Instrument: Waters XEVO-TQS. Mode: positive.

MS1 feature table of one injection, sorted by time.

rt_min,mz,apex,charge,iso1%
2.34,192.859,1.2e6,-,-
2.36,191.707,3.3e6,-,-
2.36,202.460,2.9e6,-,-
2.36,118.742,2.8e6,-,-
2.36,256.673,2.7e6,-,-
2.36,142.679,2.4e6,-,-
2.36,121.686,2.3e6,-,-
2.36,279.266,2.3e6,-,-
2.36,147.096,2.1e6,-,-
2.36,191.515,2.1e6,-,-
2.36,194.652,2.0e6,-,-
2.36,256.993,2.0e6,-,-
2.36,159.513,2.0e6,-,-
2.37,173.594,2.1e6,-,-
2.37,146.776,2.0e6,-,-
2.37,217.885,1.7e6,-,-
2.37,282.851,1.5e6,-,-
2.37,133.719,1.4e6,-,-
2.39,142.615,2.7e6,-,-
2.39,316.389,2.1e6,-,-
2.39,173.914,2.0e6,-,-
2.39,172.634,1.9e6,-,-
2.39,139.415,1.9e6,-,-
2.39,143.191,1.8e6,-,-
2.39,193.115,1.2e6,-,-
2.42,175.386,2.9e6,-,-
2.42,137.751,2.7e6,-,-
2.42,177.370,2.6e6,-,-
2.42,133.911,2.4e6,-,-
2.42,139.863,1.9e6,-,-
2.44,159.769,3.5e6,-,-
2.44,184.027,3.1e6,-,-
2.44,180.570,3.0e6,-,-
2.44,111.061,3.0e6,-,-
2.44,174.362,2.6e6,-,-
2.44,98.324,2.3e6,-,-
2.44,192.219,2.2e6,-,-
2.44,146.456,2.2e6,-,-
2.44,121.622,1.9e6,-,-
2.44,127.702,1.6e6,-,-
2.44,178.650,1.4e6,-,-
2.46,132.503,3.4e6,-,-
2.46,191.579,2.7e6,-,-
2.46,177.434,2.4e6,-,-
2.46,179.034,2.1e6,-,-
2.46,162.137,2.0e6,-,-
2.46,139.927,2.0e6,-,-
2.46,149.400,1.9e6,-,-
2.46,61.329,1.9e6,-,-
2.46,177.626,1.8e6,-,-
2.47,120.918,2.8e6,-,-
2.47,175.450,2.4e6,-,-
2.47,283.171,2.3e6,-,-
2.47,178.010,1.9e6,-,-
2.47,256.289,1.8e6,-,-
2.49,132.439,2.0e6,-,-
2.49,160.217,1.9e6,-,-
2.51,184.091,3.1e6,-,-
2.51,178.074,2.4e6,-,-
2.51,177.882,2.2e6,-,-
2.51,138.583,1.9e6,-,-
2.51,121.558,1.9e6,-,-
2.51,131.735,1.8e6,-,-
2.51,140.055,1.6e6,-,-
2.52,217.181,2.3e6,-,-
2.52,161.753,2.3e6,-,-
2.52,256.417,2.1e6,-,-
2.52,161.497,1.9e6,-,-
2.54,191.323,2.6e6,-,-
2.54,110.805,2.5e6,-,-
2.54,183.899,1.9e6,-,-
2.54,139.799,1.9e6,-,-
2.54,172.698,1.9e6,-,-
2.54,122.262,1.7e6,-,-
2.54,256.801,1.6e6,-,-
2.54,300.900,1.4e6,-,-
2.56,180.762,3.1e6,-,-
2.56,177.754,2.5e6,-,-
2.56,163.865,2.3e6,-,-
2.56,121.110,2.3e6,-,-
2.56,256.737,2.2e6,-,-
2.56,138.455,1.6e6,-,-
2.57,177.946,2.4e6,-,-
2.57,125.142,2.2e6,-,-
2.57,189.979,2.0e6,-,-
2.57,173.210,1.8e6,-,-
2.59,219.294,2.0e6,-,-
2.59,124.822,2.0e6,-,-
2.59,183.835,2.0e6,-,-
2.59,133.207,1.8e6,-,-
2.59,129.942,1.7e6,-,-
2.59,217.693,1.7e6,-,-
2.59,180.378,1.6e6,-,-
2.61,173.530,2.5e6,-,-
2.61,174.042,2.5e6,-,-
2.61,120.278,2.3e6,-,-
2.61,129.878,2.2e6,-,-
2.61,202.396,2.1e6,-,-
2.61,194.716,2.0e6,-,-
2.61,203.228,1.8e6,-,-
2.61,160.153,1.8e6,-,-
2.61,125.078,1.6e6,-,-
2.62,127.830,1.7e6,-,-
2.64,216.989,2.8e6,-,-
2.64,177.818,2.5e6,-,-
2.64,110.677,2.1e6,-,-
2.64,118.742,1.5e6,-,-
2.66,173.658,2.6e6,-,-
2.66,173.978,2.3e6,-,-
2.66,138.135,2.3e6,-,-
2.66,139.735,1.5e6,-,-
2.67,176.218,2.4e6,-,-
2.67,174.234,2.4e6,-,-
2.67,256.353,1.9e6,-,-
2.67,256.929,1.9e6,-,-
2.67,300.068,1.6e6,-,-
2.69,174.106,2.5e6,-,-
2.69,132.439,2.2e6,-,-
2.69,138.519,2.1e6,-,-
2.69,183.707,2.0e6,-,-
2.69,192.155,2.0e6,-,-
2.69,191.515,1.8e6,-,-
2.69,189.147,1.8e6,-,-
2.69,283.171,1.3e6,-,-
2.71,142.743,3.1e6,-,-
2.71,180.570,2.7e6,-,-
2.71,191.771,2.7e6,-,-
2.71,159.385,2.1e6,-,-
2.71,128.982,1.9e6,-,-
2.71,163.929,1.9e6,-,-
2.71,161.689,1.9e6,-,-
2.71,161.561,1.5e6,-,-
2.71,124.694,1.4e6,-,-
2.72,147.096,3.5e6,-,-
2.72,139.095,2.7e6,-,-
2.72,194.588,2.5e6,-,-
2.72,142.935,2.4e6,-,-
2.72,159.769,2.2e6,-,-
2.72,282.659,2.1e6,-,-
2.72,256.481,2.0e6,-,-
2.72,137.495,1.8e6,-,-
2.74,161.497,2.9e6,-,-
2.74,143.063,2.8e6,-,-
2.74,138.775,2.5e6,-,-
2.74,178.778,2.4e6,-,-
2.74,195.036,2.0e6,-,-
2.74,227.934,1.9e6,-,-
2.74,183.579,1.4e6,-,-
2.76,148.312,3.2e6,-,-
2.76,159.577,2.8e6,-,-
2.76,138.903,2.5e6,-,-
2.76,120.790,2.3e6,-,-
2.76,110.869,2.2e6,-,-
2.76,184.027,2.2e6,-,-
2.76,256.609,2.2e6,-,-
2.76,139.415,2.1e6,-,-
2.76,121.622,2.1e6,-,-
2.77,181.018,3.0e6,-,-
2.77,161.881,3.0e6,-,-
2.77,217.053,2.9e6,-,-
2.77,217.117,2.6e6,-,-
2.77,139.863,2.5e6,-,-
2.77,139.671,2.5e6,-,-
2.77,192.283,2.1e6,-,-
2.77,257.057,2.1e6,-,-
2.77,177.434,2.0e6,-,-
2.77,180.442,2.0e6,-,-
2.77,184.155,1.9e6,-,-
2.77,137.431,1.8e6,-,-
2.77,139.351,1.6e6,-,-
2.79,202.652,3.0e6,-,-
2.79,110.997,2.7e6,-,-
2.79,138.711,2.5e6,-,-
2.79,163.737,2.4e6,-,-
2.79,161.369,2.3e6,-,-
2.79,110.741,2.3e6,-,-
2.79,161.625,2.2e6,-,-
2.79,128.854,2.2e6,-,-
2.79,299.940,2.1e6,-,-
2.79,130.006,2.0e6,-,-
2.79,163.865,1.4e6,-,-
2.79,127.830,1.3e6,-,-
2.81,180.890,2.7e6,-,-
2.81,218.333,2.5e6,-,-
2.81,159.833,2.5e6,-,-
2.81,110.805,2.2e6,-,-
2.81,122.198,2.1e6,-,-
2.81,142.807,1.8e6,-,-
2.81,160.025,1.6e6,-,-
2.82,121.110,2.2e6,-,-
2.82,194.716,1.9e6,-,-
2.82,190.107,1.7e6,-,-
2.82,203.932,1.6e6,-,-
2.84,122.134,2.5e6,-,-
2.84,132.439,2.4e6,-,-
2.84,176.218,2.3e6,-,-
2.84,110.549,2.1e6,-,-
2.84,178.074,2.1e6,-,-
2.84,139.607,2.0e6,-,-
2.84,128.726,2.0e6,-,-
